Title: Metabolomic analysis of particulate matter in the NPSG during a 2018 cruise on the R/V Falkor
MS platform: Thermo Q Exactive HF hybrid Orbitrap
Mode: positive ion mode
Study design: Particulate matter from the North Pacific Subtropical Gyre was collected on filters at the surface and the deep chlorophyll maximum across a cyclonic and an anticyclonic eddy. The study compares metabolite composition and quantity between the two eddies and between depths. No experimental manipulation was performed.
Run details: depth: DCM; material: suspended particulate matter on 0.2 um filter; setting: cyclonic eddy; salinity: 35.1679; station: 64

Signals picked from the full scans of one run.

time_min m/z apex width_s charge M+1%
7.75 237.112 5.5e4 19 - -
7.75 313.144 5.0e4 7 - -
7.76 215.164 1.0e5 134 - -
7.76 165.064 7.3e4 15 - -
7.76 88.040 6.3e4 27 - -
7.76 434.239 5.8e4 16 - -
7.76 233.915 5.7e4 6 - -
7.76 232.118 5.6e4 14 - -
7.76 140.004 5.0e4 16 - -
7.78 165.051 1.5e5 87 - -
7.78 182.078 1.3e5 98 - -
7.78 285.971 1.0e5 37 - -
7.78 124.038 1.0e5 102 - -
7.78 283.973 9.2e4 37 - -
7.78 152.074 8.9e4 19 - -
7.78 220.118 8.0e4 100 - -
7.78 408.259 5.1e4 13 - -
7.78 368.228 5.0e4 6 - -
7.78 170.081 4.3e4 7 - -
7.79 161.063 2.7e5 19 - -
7.79 174.113 1.8e5 159 - -
7.79 225.021 1.6e5 88 - -
7.79 239.022 9.5e4 81 - -
7.79 244.118 6.7e4 31 - -
7.79 143.011 5.7e4 11 - -
7.79 274.201 4.4e4 10 - -
7.81 281.138 5.4e4 7 - -
7.81 267.122 5.2e4 19 - -
7.81 228.131 4.9e4 11 - -
7.81 329.196 4.3e4 7 - -
7.82 157.029 5.9e4 16 - -
7.84 129.102 2.8e5 198 - -
7.84 172.133 9.7e4 38 - -
7.84 191.107 6.7e4 44 - -
7.84 176.092 6.6e4 25 - -
7.84 126.092 6.4e4 35 - -
7.84 278.212 6.1e4 6 - -
7.84 102.067 6.0e4 20 - -
7.84 274.129 5.4e4 5 - -
7.84 271.190 5.0e4 9 - -
7.85 183.029 2.4e5 87 - -
7.87 117.103 6.0e4 16 - -
7.87 304.212 5.8e4 13 - -
7.87 161.133 4.5e4 16 - -
7.87 264.181 4.4e4 9 - -
7.88 100.025 2.4e5 93 - -
7.88 125.045 1.1e5 93 - -
7.88 169.050 9.5e4 142 - -
7.88 142.054 8.9e4 81 - -
7.88 182.024 7.3e4 39 - -
7.88 172.181 6.1e4 88 - -
7.88 182.094 5.8e4 13 - -
7.88 261.134 5.7e4 24 - -
7.88 300.181 5.1e4 15 - -
7.88 116.002 4.9e4 6 - -
7.88 256.155 4.4e4 8 - -
7.90 142.086 6.3e4 64 - -
7.90 253.180 6.2e4 27 - -
7.90 221.117 5.2e4 5 - -
7.90 159.117 5.1e4 15 - -
7.90 112.087 4.9e4 15 - -
7.90 198.113 4.3e4 10 - -
7.91 134.106 9.3e4 17 - -
7.91 130.050 6.1e4 37 - -
7.91 167.154 5.4e4 54 - -
7.91 346.186 5.2e4 14 - -
7.91 432.260 5.1e4 9 - -
7.91 285.030 5.1e4 8 - -
7.91 140.143 4.6e4 7 - -
7.93 313.144 5.2e4 7 - -
7.94 84.081 5.2e4 25 - -
7.96 201.039 6.6e4 36 - -
7.96 283.283 6.2e4 29 - -
7.96 153.102 5.1e4 20 - -
7.96 183.113 4.8e4 6 - -
7.96 448.254 4.5e4 12 - -
7.96 139.087 4.4e4 17 - -
7.97 214.975 9.0e4 25 - -
7.97 83.015 7.8e4 95 - -
7.97 242.021 7.5e4 40 - -
7.97 112.040 6.0e4 44 - -
7.97 303.937 5.6e4 9 - -
7.99 251.985 5.7e4 30 - -
7.99 188.092 4.4e4 6 - -
8.00 216.123 5.4e4 9 - -
8.00 180.999 5.3e4 8 - -
8.02 200.994 1.1e5 35 - -
8.02 268.155 5.2e4 15 - -
8.02 122.105 5.0e4 5 - -
8.02 83.086 4.8e4 10 - -
8.02 140.071 4.5e4 8 - -
8.03 240.024 1.3e5 36 - -
8.03 196.933 6.2e4 32 - -
8.03 227.212 5.4e4 7 - -
8.03 115.123 4.3e4 6 - -
8.05 145.061 1.1e5 34 - -
8.06 95.049 9.3e4 12 - -
8.06 199.998 4.3e4 7 - -
8.08 94.546 2.8e5 11 - -
8.08 97.040 5.5e4 25 - -
8.09 255.935 4.5e4 14 - -
8.13 80.948 2.2e5 4 - -
8.14 115.557 4.8e4 5 - -
8.14 244.191 4.2e4 7 - -
8.16 237.959 2.1e5 43 - -
8.17 257.990 1.1e5 47 - -
8.17 241.954 9.6e4 42 - -
8.17 127.050 5.3e4 42 - -
8.17 800.967 4.6e4 14 - -
8.19 239.957 3.0e5 44 - -
8.19 198.997 1.8e5 34 - -
8.19 182.081 1.5e5 26 - -
8.19 259.987 1.2e5 46 - -
8.19 333.880 8.3e4 45 - -
8.19 134.081 7.5e4 46 - -
8.19 335.877 6.7e4 27 - -
8.19 167.143 5.3e4 32 - -
8.19 114.987 5.1e4 28 - -
8.19 210.907 4.8e4 18 - -
8.19 802.964 4.7e4 11 - -
8.19 216.941 4.7e4 20 - -
8.19 283.283 4.6e4 6 - -
8.19 114.055 4.6e4 18 - -
8.20 198.931 9.2e4 34 - -
8.20 286.165 4.9e4 8 - -
8.20 88.040 4.9e4 7 - -
8.20 222.149 4.7e4 24 - -
8.23 163.116 2.1e5 22 - -
8.23 63.027 1.2e5 19 - -
8.23 244.912 5.9e4 26 - -
8.23 249.936 5.6e4 8 - -
8.23 138.066 4.6e4 8 - -
8.25 158.118 6.0e4 61 - -
8.26 136.047 2.3e5 19 - -
8.26 157.170 1.7e5 38 - -
8.26 123.117 1.5e5 34 - -
8.26 95.050 7.2e4 10 - -
8.26 245.139 5.3e4 15 - -
8.26 240.123 4.5e4 9 - -
8.28 94.546 2.8e5 17 - -
8.28 131.070 1.9e5 15 - -
8.28 160.133 1.6e5 18 - -
8.28 137.052 1.3e5 20 - -
8.28 182.060 1.0e5 13 - -
8.28 251.934 6.7e4 35 - -
8.28 214.943 6.0e4 36 - -
8.28 390.212 4.7e4 9 - -
8.28 105.044 4.4e4 11 - -
8.29 80.948 2.2e5 5 - -
8.29 87.092 2.1e5 51 - -
8.29 408.223 4.3e4 10 - -
8.31 73.077 7.1e4 78 - -
8.32 100.040 1.2e5 17 - -
8.32 98.069 5.0e4 9 - -
8.32 202.108 4.9e4 5 - -
8.32 147.048 4.4e4 10 - -
8.34 382.000 8.6e4 46 - -
8.34 116.985 5.1e4 28 - -
8.34 227.934 4.7e4 19 - -
8.35 178.123 1.1e5 138 - -
8.35 183.037 7.1e4 28 - -
8.35 341.196 5.4e4 6 - -
8.35 191.074 4.7e4 6 - -
8.37 755.020 3.0e5 43 - -
8.37 753.023 1.7e5 37 - -
8.37 237.153 8.3e4 11 - -
8.37 97.040 4.8e4 25 - -
8.38 759.014 3.5e5 46 - -
8.38 242.223 1.3e5 20 - -
8.38 247.167 4.6e4 18 - -
8.40 763.008 1.3e5 44 - -
8.40 157.939 5.1e4 24 - -
8.40 175.112 4.5e4 6 - -
8.41 95.049 4.8e4 5 - -
8.43 115.557 5.9e4 23 - -
8.43 101.080 4.5e4 18 - -
8.48 105.044 4.2e4 11 - -
8.49 187.108 4.6e4 11 - -
8.51 143.154 7.5e4 28 - -
8.51 181.999 5.1e4 6 - -
8.51 226.144 4.7e4 8 - -
8.52 761.011 2.1e5 47 - -
8.52 490.004 5.1e4 20 - -
8.54 383.997 8.7e4 42 - -
8.54 735.042 5.9e4 32 - -
8.54 151.042 5.4e4 7 - -
8.54 95.546 4.8e4 5 - -
8.54 127.050 4.5e4 13 - -
8.54 253.180 4.5e4 11 - -
8.55 88.113 2.9e5 18 - -
8.55 94.546 2.9e5 21 - -
8.55 576.033 7.0e4 28 - -
8.55 213.981 5.0e4 12 - -
8.55 436.255 4.4e4 7 - -
8.55 149.117 4.2e4 9 - -
8.57 200.962 1.6e5 56 - -
8.57 100.113 5.7e4 40 - -
8.57 105.044 4.8e4 24 - -
8.60 311.185 4.5e4 24 - -
8.63 294.885 6.2e4 59 - -
